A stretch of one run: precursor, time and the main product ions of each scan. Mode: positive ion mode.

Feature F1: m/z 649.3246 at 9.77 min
mz,intensity
649.3257,100
647.4242,17
124.1079,10
363.1734,10
480.3744,10
267.1191,10
118.0838,9
461.2453,9
219.1268,9
505.1149,8
98.9175,8
133.0786,8
184.8934,8
419.4048,8
291.0209,8
120.0817,8
186.8502,8
389.3484,8

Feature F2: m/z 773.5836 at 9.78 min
mz,intensity
773.5823,100
220.1728,18
219.1777,18
115.1151,17
117.0900,15
771.6841,15
243.1397,14
391.7920,13
479.9127,13
219.2122,13
195.0052,12
231.1495,12
577.1553,12
186.1254,12
260.1683,12
474.2852,12
331.2151,11
351.2261,11

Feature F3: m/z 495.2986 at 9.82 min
mz,intensity
495.2989,100
111.0815,7
493.2957,6
120.0773,6
183.0634,5
132.9845,5
493.3374,5
437.2886,4
134.0987,4
249.0648,4
456.3398,4
273.7914,4
396.3829,4
102.0198,4
187.1491,4
263.1215,4
373.1014,4
104.0092,4

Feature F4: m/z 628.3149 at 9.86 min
mz,intensity
497.2782,100
498.2799,47
628.3114,18
441.2173,10
499.2812,8
497.3467,8
442.2204,6
389.2502,5
133.0869,5
482.1362,5
413.2515,5
495.3059,5
575.6566,5
158.0871,5
411.4309,4
228.1520,4
360.1942,4
503.1064,4

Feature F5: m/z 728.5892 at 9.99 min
mz,intensity
685.4350,100
686.4329,33
200.1229,24
687.4343,23
87.0453,20
728.5988,19
591.5345,17
316.2048,13
186.1254,13
133.0850,12
393.9632,12
548.6373,11
349.9271,11
704.4711,11
446.3058,11
531.7091,11
709.4767,10
615.0375,10

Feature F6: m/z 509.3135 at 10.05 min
mz,intensity
509.3157,100
256.2620,30
507.3323,24
196.1476,16
89.0592,15
360.3260,15
379.4253,15
321.8965,14
85.1026,13
95.0861,13
473.6660,13
284.2911,12
378.3650,12
466.3266,12
338.2708,12
423.6737,12
140.9568,12
185.9327,11

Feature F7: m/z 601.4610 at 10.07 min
mz,intensity
601.4633,100
260.1648,25
599.4919,19
565.3575,12
68.0335,12
592.9453,11
474.3932,11
181.9640,11
599.8974,11
117.0899,11
156.9269,11
181.0667,11
158.9982,10
520.7415,10
491.4342,10
552.5178,10
225.1799,10
377.3255,10

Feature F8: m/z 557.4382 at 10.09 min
mz,intensity
557.4366,100
555.5406,19
100.0755,15
342.0178,14
457.2928,13
184.8960,13
487.2390,12
489.3989,12
515.3166,12
457.3723,11
499.6697,11
123.1133,11
299.1652,11
249.1432,11
351.0955,11
129.0572,10
331.7940,10
395.1712,10

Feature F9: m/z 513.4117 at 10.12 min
mz,intensity
513.4089,100
256.2637,18
457.2829,13
283.2664,10
401.2156,10
257.2710,9
459.8333,7
282.1736,7
459.3006,7
166.9333,7
162.0484,7
146.0723,6
294.7463,6
128.9602,6
413.3001,6
279.2327,6
292.1242,6
419.9017,6

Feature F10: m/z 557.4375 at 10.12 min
mz,intensity
557.4364,100
100.0756,16
435.7356,13
468.4716,12
554.5621,12
220.9581,12
219.1769,12
221.2242,12
435.4742,12
555.3867,12
112.0474,11
329.2355,11
199.0905,11
461.2923,11
509.5030,11
204.1089,10
298.2789,10
515.3267,10

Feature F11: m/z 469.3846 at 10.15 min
mz,intensity
469.3829,100
133.0855,14
173.1152,12
162.0458,11
466.5288,11
217.1162,10
267.0509,10
255.2298,10
311.1011,10
197.1598,10
205.0871,9
284.0132,9
186.8665,9
199.9722,9
384.1606,9
230.2588,9
231.2525,9
132.1058,8

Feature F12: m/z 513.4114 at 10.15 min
mz,intensity
513.4142,100
511.4108,30
283.2599,30
129.0166,21
337.0984,19
458.2891,19
254.2494,18
123.1178,18
359.2630,17
511.3749,17
179.1807,16
244.1296,16
283.1763,15
373.4396,15
377.1946,15
151.1514,14
185.8868,14
242.8361,14

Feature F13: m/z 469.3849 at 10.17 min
mz,intensity
469.3828,100
254.2464,25
81.0747,13
142.9345,11
466.4323,10
218.1627,10
123.1218,10
271.2516,9
467.5556,9
175.0325,9
425.2837,9
198.9759,9
230.2467,9
246.9549,9
341.2831,9
397.2093,9
440.0577,9
158.9657,8

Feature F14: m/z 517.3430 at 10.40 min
mz,intensity
363.1701,100
307.1079,76
251.0467,34
308.1130,33
515.3580,25
364.1747,24
419.2299,23
365.1713,11
252.0470,11
515.3953,11
136.8661,10
515.4780,9
218.1245,7
269.0133,7
420.2360,7
226.2851,6
375.3011,6
323.1533,6

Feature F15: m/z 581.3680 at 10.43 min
mz,intensity
497.2783,100
498.2852,36
539.3242,30
581.3741,29
540.3325,25
123.1156,22
283.2801,16
284.8112,13
499.2806,13
344.3124,12
255.0482,12
282.3273,12
482.7565,12
340.1054,11
371.1702,11
391.4028,11
211.1438,11
471.2900,11

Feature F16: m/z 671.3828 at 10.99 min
mz,intensity
671.3832,100
669.4227,29
86.9743,18
86.0959,17
80.9478,16
308.8287,16
459.3265,16
175.0327,15
363.1624,15
315.3114,14
123.0495,14
354.9507,14
558.5255,14
551.2951,13
553.3687,13
298.9628,13
475.0654,13
216.9197,12

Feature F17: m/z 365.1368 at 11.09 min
mz,intensity
312.3299,100
130.1572,76
181.0830,69
130.1232,63
161.0605,53
308.1826,51
59.9543,49
305.1087,48
325.1794,46
245.1682,43
363.1470,35
158.9663,34
222.1299,25

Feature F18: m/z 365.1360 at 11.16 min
mz,intensity
269.1375,100
312.3249,97
251.0801,95
149.0254,93
237.9969,90
324.3357,90
130.1580,83
90.9774,81
312.0439,79
183.1864,76
176.1785,74
365.1406,74
256.2631,72
249.1059,71
120.9831,69
349.1951,69
252.0039,67
183.0170,55

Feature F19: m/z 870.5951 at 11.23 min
mz,intensity
229.1417,100
145.0824,85
261.1713,75
870.5939,73
243.1709,64
206.1390,60
87.0445,54
372.9905,54
316.1979,52
88.0510,51
636.9464,51
414.7686,49
672.7204,47
101.0844,46
203.1280,46
244.1638,46
316.7082,45
795.5324,45

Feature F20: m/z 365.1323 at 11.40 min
mz,intensity
162.9302,100
174.0266,97
158.9657,90
254.9441,86
167.1362,78
90.9755,77
124.1124,77
337.1750,71
235.1319,70
183.1868,69
239.2805,66
184.1913,64
118.9603,62
226.9525,58
300.1496,56
126.9723,53
184.8853,53
338.3405,51

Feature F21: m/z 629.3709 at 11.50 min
mz,intensity
629.3716,100
627.5320,15
352.3074,13
132.9892,12
115.0917,12
158.9620,12
162.9960,11
627.2800,11
226.9555,11
419.9994,10
119.9358,10
346.9585,10
380.1035,10
465.0015,10
324.1190,9
416.9982,9
496.9232,9
174.0502,9

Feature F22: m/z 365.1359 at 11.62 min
mz,intensity
154.0910,100
90.9735,93
105.0315,93
279.0797,93
107.0870,84
162.0470,81
162.9961,80
363.1543,77
158.9631,73
183.1840,71
363.2267,66
194.0153,61
295.0944,60
297.1537,56
348.1257,50
321.0982,41
350.3287,41

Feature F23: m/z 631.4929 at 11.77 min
mz,intensity
474.3115,100
530.3715,78
587.4393,65
586.4356,48
418.2509,24
531.3806,23
628.7668,20
533.3748,19
588.4475,15
532.3687,15
475.3145,14
158.9642,13
230.9865,13
298.0320,12
611.3656,12
372.7718,11
588.5349,11
460.1875,11

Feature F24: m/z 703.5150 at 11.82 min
mz,intensity
530.3749,100
586.4357,89
474.3137,57
587.4401,53
531.3678,43
260.1666,31
226.9564,25
701.4324,22
588.4393,21
132.1056,16
509.9242,16
134.0917,15
189.1204,15
202.2470,15
329.0042,14
87.0427,14
229.1437,14
192.8484,14

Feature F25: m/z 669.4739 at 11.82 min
mz,intensity
530.3739,100
586.4386,62
474.3132,50
531.3802,21
587.4408,20
608.4180,17
476.3347,15
418.2041,14
418.2486,13
475.3136,12
667.5600,12
570.5116,12
87.0408,11
599.2740,10
289.9939,10
623.4066,10
200.8725,10
469.3793,9

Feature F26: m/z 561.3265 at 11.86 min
mz,intensity
559.5162,100
559.3766,91
561.3250,55
149.1321,30
391.2099,25
106.9698,23
347.1362,22
195.0940,21
97.0991,21
310.3125,21
558.6235,21
182.8824,19
184.8853,19
104.0073,19
325.0538,19
521.3771,19
517.3270,18
132.9846,18

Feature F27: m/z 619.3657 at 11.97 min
mz,intensity
619.3644,100
162.0510,25
261.9752,19
461.9077,14
287.9905,14
480.1701,14
574.2463,14
291.1671,14
312.1283,13
153.9185,13
617.3900,13
191.9802,12
213.0054,12
453.4615,12
175.0353,12
176.0651,12
289.9979,12
303.1674,12

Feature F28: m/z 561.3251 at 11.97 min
mz,intensity
561.3225,100
559.3749,64
515.3163,25
559.5151,24
162.0477,23
281.9768,20
517.3275,20
458.7216,18
107.1035,18
415.2386,17
494.2329,16
559.2926,15
205.0844,14
551.5331,13
167.0644,13
226.9462,12
253.8694,12
266.9797,12

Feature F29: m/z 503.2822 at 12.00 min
mz,intensity
503.2832,100
457.2808,26
501.3711,19
131.1662,15
501.3416,15
188.9294,14
176.0756,13
501.4895,13
429.3934,13
371.1576,12
459.4542,11
291.2314,11
175.0300,10
385.1862,10
350.8837,10
251.1274,10
305.1123,10
184.9774,10

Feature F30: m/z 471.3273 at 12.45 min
mz,intensity
471.3281,100
176.0809,17
205.0844,16
161.0227,15
176.0625,14
469.3815,14
69.0870,14
274.0912,13
139.9604,12
212.1330,12
253.1034,12
335.0796,12
259.1289,12
337.1607,12
374.1932,11
134.0183,11
339.3397,11
469.2510,10

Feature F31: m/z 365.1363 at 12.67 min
mz,intensity
162.0535,100
90.9755,96
184.8872,96
103.9789,95
161.0983,78
155.1814,69
183.1864,63
214.1296,58
163.0217,57
226.9497,57
184.1658,56
320.3011,56
166.1586,53
163.0013,49
363.1812,43
184.1887,40
221.7413,25

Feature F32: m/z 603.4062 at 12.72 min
mz,intensity
603.4062,100
176.0637,36
377.2297,19
216.9210,18
93.0732,18
142.9846,17
157.1240,17
307.1298,16
436.3919,16
435.9601,16
162.0482,15
177.1113,15
459.7144,15
403.2388,15
473.3304,14
186.8993,14
300.9839,14
343.1296,14

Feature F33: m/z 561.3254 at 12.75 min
mz,intensity
561.3224,100
559.3778,41
559.5058,20
109.0877,19
371.1309,16
357.1338,16
441.3226,16
559.0565,15
290.9704,14
411.2782,14
282.2841,14
558.4396,14
341.2063,13
107.9652,13
559.4635,13
218.9241,12
261.1843,12
312.3005,12

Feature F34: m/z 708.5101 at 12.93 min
mz,intensity
607.3895,100
551.3270,63
663.4466,58
664.4560,49
608.3914,44
495.2618,44
552.3314,32
496.2707,20
609.3934,10
621.0223,8
706.4534,8
704.4689,8
510.8141,7
666.4670,7
569.6107,7
645.5594,7
314.0064,6
411.2578,6

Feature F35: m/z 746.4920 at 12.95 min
mz,intensity
551.3308,100
607.3856,90
663.4506,80
608.3948,41
664.4542,41
552.3266,36
495.2680,25
84.0432,22
665.4504,20
175.1309,16
496.2793,16
685.4304,15
609.4011,14
686.4315,13
537.3909,12
342.2168,11
316.7072,11
86.0995,10

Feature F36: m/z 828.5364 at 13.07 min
mz,intensity
166.0992,100
685.4284,46
124.0877,20
663.4643,17
158.9057,16
167.0888,16
607.3881,16
686.4357,16
552.3971,15
168.1273,14
170.1127,14
664.4570,14
165.1107,13
689.4475,13
495.2587,12
553.3273,12
126.0846,12
686.4798,12

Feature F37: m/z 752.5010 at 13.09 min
mz,intensity
685.4349,100
495.2617,45
686.4361,41
607.4072,32
609.3996,28
663.4540,27
551.3176,23
664.4595,22
552.3279,21
86.0952,21
608.3898,19
88.1182,16
120.9657,13
426.2563,13
685.5099,13
666.4450,12
665.4036,12
439.2036,11

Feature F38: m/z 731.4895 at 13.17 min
mz,intensity
686.4383,100
687.4416,92
688.4418,23
685.4362,10
226.9516,6
689.4460,5
706.4464,4
728.4619,3
686.5796,2
663.4581,2
686.3476,2
688.5549,2
687.5577,2
325.0361,2
704.4487,2
728.9895,2
687.3629,2
388.9616,2

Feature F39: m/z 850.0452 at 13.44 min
mz,intensity
807.9947,100
809.0027,23
351.2074,16
435.9345,13
710.6100,13
225.0368,13
733.6065,12
667.4760,12
234.0357,12
683.1442,11
789.5044,11
330.8605,11
343.4016,11
481.2592,11
511.6589,11
674.5824,11
712.3386,11
734.6461,11

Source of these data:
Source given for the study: Homo sapiens
Acquired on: maXis
Preparation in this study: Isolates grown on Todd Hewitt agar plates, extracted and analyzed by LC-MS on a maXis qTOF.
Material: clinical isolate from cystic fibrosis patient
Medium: Todd Hewitt agar
Title: CF Strains Todd Hewitt Agar
Accession: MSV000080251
